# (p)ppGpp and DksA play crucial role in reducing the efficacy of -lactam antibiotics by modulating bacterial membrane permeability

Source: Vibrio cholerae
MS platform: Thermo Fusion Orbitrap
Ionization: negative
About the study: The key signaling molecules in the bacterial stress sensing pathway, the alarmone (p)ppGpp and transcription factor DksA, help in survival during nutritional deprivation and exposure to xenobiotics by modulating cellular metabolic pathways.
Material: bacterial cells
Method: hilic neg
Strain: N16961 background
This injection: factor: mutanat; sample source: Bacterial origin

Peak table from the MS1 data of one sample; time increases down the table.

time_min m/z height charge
6.55 205.1598 7.8e3 -
6.55 512.8778 7.7e3 -
6.55 554.6565 7.6e3 -
6.55 578.7198 6.6e3 -
6.55 540.6802 5.6e3 -
6.55 252.9054 5.5e3 -
6.55 270.8767 5.2e3 -
6.55 576.7222 5.1e3 -
6.55 638.7226 5.0e3 -
6.55 298.9319 4.7e3 -
6.58 260.1617 1.9e4 -
6.58 388.8384 1.9e4 -
6.58 406.8098 1.5e4 -
6.58 364.7939 1.3e4 -
6.58 390.9009 1.1e4 -
6.58 510.8600 9.9e3 -
6.58 78.9187 9.9e3 -
6.58 366.8564 8.4e3 -
6.58 294.1794 7.2e3 -
6.58 560.7480 7.0e3 -
6.58 404.7471 5.5e3 -
6.58 438.7265 5.1e3 -
6.58 121.0391 5.0e3 -
6.58 123.0086 4.9e3 -
6.58 222.9681 4.7e3 -
6.61 277.1520 1.7e4 -
6.61 376.9449 1.5e4 -
6.61 266.8169 8.7e3 -
6.61 454.7006 7.0e3 -
6.61 80.9166 6.9e3 -
6.61 151.0610 6.5e3 -
6.61 171.8742 6.1e3 -
6.61 358.7208 5.4e3 -
6.61 92.0252 5.3e3 -
6.61 292.8197 4.7e3 -
6.64 412.8829 1.6e4 -
6.64 174.9924 1.5e4 -
6.64 502.7896 1.4e4 -
6.64 486.8155 1.3e4 -
6.64 420.7212 9.1e3 -
6.64 428.7916 7.9e3 -
6.64 504.7871 7.6e3 -
6.64 279.2331 6.2e3 -
6.67 150.0018 1.2e4 -
6.67 106.0409 1.2e4 -
6.67 258.0385 1.0e4 -
6.67 488.8131 8.1e3 -
6.67 473.2183 7.7e3 -
6.67 124.0402 7.6e3 -
6.67 440.7239 7.1e3 -
6.67 110.0246 6.9e3 -
6.67 169.0869 6.2e3 -
6.67 368.8537 5.6e3 -
6.67 127.0763 4.9e3 -
6.67 96.9219 4.8e3 -
6.67 134.9444 4.8e3 -
6.70 539.1389 4.8e4 1
6.70 601.1392 2.4e4 -
6.70 341.1091 2.3e4 -
6.70 161.0454 2.3e4 -
6.70 549.1675 1.6e4 -
6.70 661.1606 1.4e4 -
6.70 637.1162 8.5e3 -
6.70 99.0086 7.7e3 -
6.70 264.8429 6.3e3 -
6.70 526.7690 5.8e3 -
6.73 628.1544 2.3e4 -
6.73 390.8360 8.8e3 -
6.73 462.7710 7.0e3 -
6.73 143.9913 6.4e3 -
6.73 135.0310 6.1e3 -
6.73 112.0232 5.6e3 -
6.76 478.7450 8.2e3 -
6.76 230.8403 7.7e3 -
6.76 99.9256 5.0e3 -
6.76 538.7010 4.8e3 -
6.79 480.7424 8.9e3 -
6.79 562.7457 6.8e3 -
6.79 336.8880 5.3e3 -
6.79 141.0556 5.0e3 -
6.79 151.0400 4.8e3 -
6.82 118.9694 2.2e4 -
6.82 159.9652 1.6e4 -
6.82 143.9155 1.2e4 -
6.82 328.8173 1.1e4 -
6.82 262.8456 7.8e3 -
6.82 586.7905 6.6e3 -
6.82 100.0038 6.0e3 -
6.82 171.0662 5.9e3 -
6.82 387.2755 5.7e3 -
6.82 110.8999 5.7e3 -
6.82 346.8461 5.2e3 -
6.82 698.7442 4.7e3 -
6.82 108.0215 4.6e3 -
6.85 235.0759 3.2e4 -
6.85 160.9113 8.6e3 -
6.85 362.8200 6.1e3 -
6.85 241.1811 5.2e3 -
6.85 435.2696 5.0e3 -
6.85 442.8260 4.9e3 -
6.85 136.9226 4.7e3 -
6.85 135.0309 4.7e3 -
6.88 169.8771 1.8e4 -
6.88 131.0712 9.4e3 -
6.88 273.0320 7.3e3 -
6.88 608.8372 7.0e3 -
6.88 212.8741 6.5e3 -
6.88 113.0606 6.2e3 -
6.88 119.9468 5.6e3 -
6.88 127.0399 5.6e3 -
6.88 470.8415 4.9e3 -
6.91 227.0441 2.2e4 -
6.91 178.8404 1.1e4 -
6.91 584.7926 7.4e3 -
6.91 118.0409 6.7e3 -
6.91 464.7683 6.3e3 -
6.91 192.9586 5.7e3 -
6.91 372.8644 5.5e3 -
6.91 213.1497 5.5e3 -
6.91 183.1026 5.4e3 -
6.94 725.2363 3.8e4 1
6.94 701.1916 1.4e4 -
6.94 91.0300 1.1e4 -
6.94 180.8399 9.5e3 -
6.94 763.1916 9.3e3 -
6.94 310.8514 9.1e3 -
6.94 354.8595 8.6e3 -
6.94 158.9117 7.4e3 -
6.94 270.9161 6.6e3 -
6.94 322.7441 5.8e3 -
6.94 568.8185 5.1e3 -
6.94 392.7968 4.9e3 -
6.97 167.8775 2.1e4 -
6.97 254.8848 1.9e4 -
6.97 318.8644 8.5e3 -
6.97 248.8114 8.0e3 -
6.97 600.7669 7.4e3 -
6.97 256.8821 7.2e3 -
6.97 167.9832 6.1e3 -
6.97 452.8367 5.4e3 -
6.97 119.0249 5.3e3 -
6.97 232.8375 5.2e3 -
6.97 360.8227 4.8e3 -
7.00 99.0062 2.4e4 -
7.00 176.8433 1.7e4 -
7.00 246.8142 1.3e4 -
7.00 368.8931 9.7e3 -
7.00 117.0555 7.1e3 -
7.00 466.8701 6.2e3 -
7.00 602.7643 5.9e3 -
7.00 161.9445 5.7e3 -
7.00 225.1861 5.6e3 -
7.00 223.0201 4.9e3 -
7.00 416.8413 4.6e3 -
7.00 370.8906 4.6e3 -
7.03 270.8588 3.4e4 -
7.03 278.9293 2.5e4 -
7.03 272.8562 1.5e4 -
7.03 178.8429 1.5e4 -
7.03 134.9255 1.4e4 -
7.03 236.9186 1.3e4 -
7.03 172.9578 1.2e4 -
7.03 228.8481 1.1e4 -
7.03 346.7887 1.0e4 -
7.03 334.8958 9.8e3 -
7.03 94.9804 9.1e3 -
7.03 247.0491 6.3e3 -
7.03 432.8728 5.4e3 -
7.03 622.7499 5.3e3 -
7.03 272.8381 5.0e3 -
7.06 160.9492 2.2e4 -
7.06 326.8253 1.9e4 -
7.06 370.8334 1.8e4 -
7.06 468.8103 1.3e4 -
7.06 828.2714 1.2e4 -
7.06 424.8023 1.2e4 -
7.06 370.8151 1.1e4 -
7.06 328.8229 1.0e4 -
7.06 408.7709 9.4e3 -
7.06 522.7793 7.2e3 -
7.06 372.8127 7.2e3 -
7.06 506.7481 7.0e3 -
7.06 90.9356 6.0e3 -
7.06 626.8089 5.7e3 -
7.06 514.8181 5.5e3 -
7.06 117.9547 4.9e3 -
7.06 508.7457 4.6e3 -
7.09 350.8697 4.9e4 -
7.09 394.8595 3.7e4 -
7.09 448.8466 3.4e4 -
7.09 296.8825 3.4e4 -
7.09 236.8613 2.7e4 -
7.09 334.8384 2.4e4 -
7.09 432.8155 2.1e4 -
7.09 156.9659 2.1e4 -
7.09 116.9594 2.0e4 -
7.09 224.1657 1.6e4 -
7.09 566.7874 1.5e4 -
7.09 628.7691 1.4e4 -
7.09 530.7926 1.3e4 -
7.09 254.8907 1.3e4 -
7.09 396.8576 1.3e4 -
7.09 298.8806 8.0e3 -
7.09 396.8388 7.5e3 -
7.09 690.7702 5.7e3 -
7.09 314.9803 5.2e3 -
7.09 354.8202 4.9e3 -
7.12 280.8876 5.1e4 -
7.12 590.8137 2.2e4 -
7.12 336.8541 9.1e3 -
7.12 100.9645 8.2e3 -
7.12 580.8208 8.1e3 -
7.12 157.1061 6.9e3 -
7.12 728.7448 6.9e3 -
7.12 157.0509 6.4e3 -
7.12 434.8308 6.1e3 -
7.12 532.8082 5.7e3 -
7.12 528.8320 5.7e3 -
7.12 238.8770 5.6e3 -
7.12 120.9276 5.5e3 -
7.12 370.8513 5.2e3 -
7.15 378.8646 5.3e4 -
7.15 534.8835 5.3e4 -
7.15 134.9433 5.2e4 -
7.15 328.9007 4.9e4 -
7.15 648.8557 4.8e4 -
7.15 672.7960 4.3e4 -
7.15 438.9045 4.0e4 -
7.15 786.7871 3.4e4 -
7.15 324.9138 3.1e4 -
7.15 157.5157 2.9e4 -
7.15 770.7729 2.9e4 -
7.15 242.9505 2.8e4 -
7.15 156.4684 2.7e4 -
7.15 286.8901 2.7e4 -
7.15 674.7938 2.7e4 -
7.15 494.8707 2.7e4 -
7.15 139.9755 2.6e4 -
7.15 606.8639 2.5e4 -
7.15 482.8442 2.4e4 -
7.15 426.8775 2.2e4 -
7.15 330.8982 2.2e4 -
7.15 386.8647 2.1e4 -
7.15 564.7899 2.1e4 -
7.15 786.7677 2.1e4 -
7.15 552.8763 2.0e4 -
7.15 662.7671 1.9e4 -
7.15 454.8993 1.9e4 -
7.15 590.8499 1.7e4 -
7.15 690.7887 1.6e4 -
7.15 536.8631 1.6e4 -
7.15 478.8396 1.6e4 -
7.15 690.8079 1.5e4 -
7.15 428.8752 1.5e4 -
7.15 288.8874 1.4e4 -
7.15 772.7713 1.4e4 -
7.15 212.9573 1.3e4 -
7.15 742.7782 1.3e4 -
7.15 282.8857 1.2e4 -
7.15 380.8803 1.2e4 -
7.15 143.9704 1.2e4 -
7.15 664.7648 1.2e4 -
7.15 256.9473 1.1e4 -
7.15 726.7463 1.1e4 -
7.15 226.9366 1.1e4 -
7.15 187.0015 1.0e4 -
7.15 282.9031 1.0e4 -
7.15 772.7521 9.3e3 -
7.15 438.8858 9.1e3 -
7.15 624.8108 9.0e3 -
7.15 674.7750 8.7e3 -
7.15 884.7441 8.3e3 -
7.15 560.8033 8.2e3 -
7.15 314.8849 8.0e3 -
7.15 468.8286 7.9e3 -
7.15 160.9679 7.8e3 -
7.15 136.9415 6.1e3 -
7.15 774.7505 6.0e3 -
7.15 298.8996 5.5e3 -
7.17 114.9801 5.1e4 -
7.17 157.0154 4.9e4 -
7.17 476.8416 4.9e4 -
7.17 156.9676 4.8e4 -
7.17 384.8672 3.3e4 -
7.17 688.7905 3.1e4 -
7.17 354.9245 2.7e4 -
7.17 650.8538 2.6e4 -
7.17 356.9413 2.5e4 -
7.17 576.8167 2.4e4 -
7.17 546.8238 2.1e4 -
7.17 644.8009 1.9e4 -
7.17 380.8627 1.7e4 -
7.17 592.8308 1.6e4 -
7.17 484.8416 1.5e4 -
7.17 412.9077 1.5e4 -
7.17 526.8340 1.4e4 -
7.17 592.8118 1.3e4 -
7.17 230.9235 1.2e4 -
7.17 156.4704 1.2e4 -
7.17 524.8548 1.2e4 -
7.17 494.8342 1.1e4 -
7.17 314.9307 1.0e4 -
7.17 646.7960 9.0e3 -
7.17 396.8765 8.8e3 -
7.17 140.0829 5.8e3 -
7.20 490.9146 4.5e4 -
7.20 572.8604 4.0e4 -
7.20 474.8833 3.7e4 -
7.20 420.9325 1.9e4 -
7.20 532.9252 1.5e4 -
7.20 476.8986 1.3e4 -
7.20 157.5137 1.1e4 -
7.23 224.9783 5.4e4 -
7.23 322.9555 3.3e4 -
7.23 338.9693 2.5e4 -
7.23 169.8772 1.3e4 -
7.26 346.9741 4.1e4 -
7.26 178.9726 4.1e4 -
7.29 84.9905 2.6e4 -
7.29 232.9657 2.5e4 -
7.29 386.9428 2.3e4 -
7.29 143.9912 2.2e4 -
7.29 238.9682 2.0e4 -
7.29 260.9760 1.8e4 -
7.29 436.9643 1.6e4 -
7.32 194.9886 4.8e4 -
7.32 198.9756 4.2e4 -
7.32 320.9712 3.8e4 -
7.32 102.9566 3.2e4 -
7.32 565.9691 2.9e4 -
7.32 550.9494 2.9e4 -
7.32 348.9665 2.9e4 -
7.32 402.9744 2.7e4 -
7.32 666.9424 2.4e4 -
7.32 504.9711 2.3e4 -
7.32 316.9842 2.2e4 -
7.32 673.9503 2.1e4 -
7.32 141.0554 1.9e4 -
7.32 662.4710 1.7e4 -
7.32 518.9674 1.7e4 -
7.32 171.0274 1.5e4 -
7.35 714.9541 4.7e4 -
7.35 659.0011 4.5e4 -
7.35 142.9959 4.5e4 -
7.35 545.9732 4.1e4 -
7.35 784.9742 4.1e4 -
7.35 577.0101 4.1e4 -
7.35 632.9516 3.9e4 -
7.35 579.9667 3.9e4 -
7.35 796.9574 3.9e4 -
7.35 140.5736 3.8e4 -
7.35 647.9720 3.5e4 -
7.35 598.9551 3.4e4 -
7.35 143.0257 2.6e4 -
7.35 266.9631 2.6e4 -
7.35 628.9818 2.5e4 -
7.35 546.9626 2.4e4 -
7.35 600.9704 2.4e4 -
7.35 640.9644 2.4e4 -
7.35 141.0400 2.4e4 -
7.35 897.9475 2.2e4 -
7.35 729.9759 2.1e4 -
7.35 658.9762 1.9e4 -
7.35 669.9830 1.8e4 -
7.35 182.0127 1.8e4 -
7.35 703.4730 1.7e4 -
7.35 446.9641 1.7e4 -
7.35 628.9662 1.6e4 -
7.35 430.9689 1.5e4 -
7.35 322.9682 1.3e4 -
7.35 303.6111 1.2e4 -
7.38 710.4811 5.2e4 -
7.38 912.9529 3.9e4 -
7.38 688.9738 3.7e4 -
7.38 727.5212 3.4e4 -
7.38 830.9490 3.2e4 -
7.38 140.9465 2.9e4 -
7.38 837.9572 2.9e4 -
7.38 528.9852 2.8e4 -
7.38 878.9600 2.8e4 -
7.38 639.9565 2.6e4 -
7.38 468.9463 2.6e4 -
7.38 676.9933 2.4e4 -
7.38 763.4640 2.2e4 2
7.38 126.9834 2.1e4 -
7.38 770.9769 2.0e4 -
7.38 387.1226 1.7e4 -
7.38 691.2090 1.5e4 -
7.38 919.9607 1.4e4 -
7.38 200.9726 1.4e4 -
7.38 398.9879 1.1e4 -
7.41 687.0072 4.9e4 -
7.41 803.9629 4.8e4 -
7.41 813.9961 4.4e4 -
7.41 743.9730 4.2e4 2
7.41 304.9574 4.0e4 -
7.41 721.9596 3.9e4 -
7.41 166.9937 3.9e4 -
7.41 821.5052 3.8e4 -
7.41 364.9609 3.6e4 -
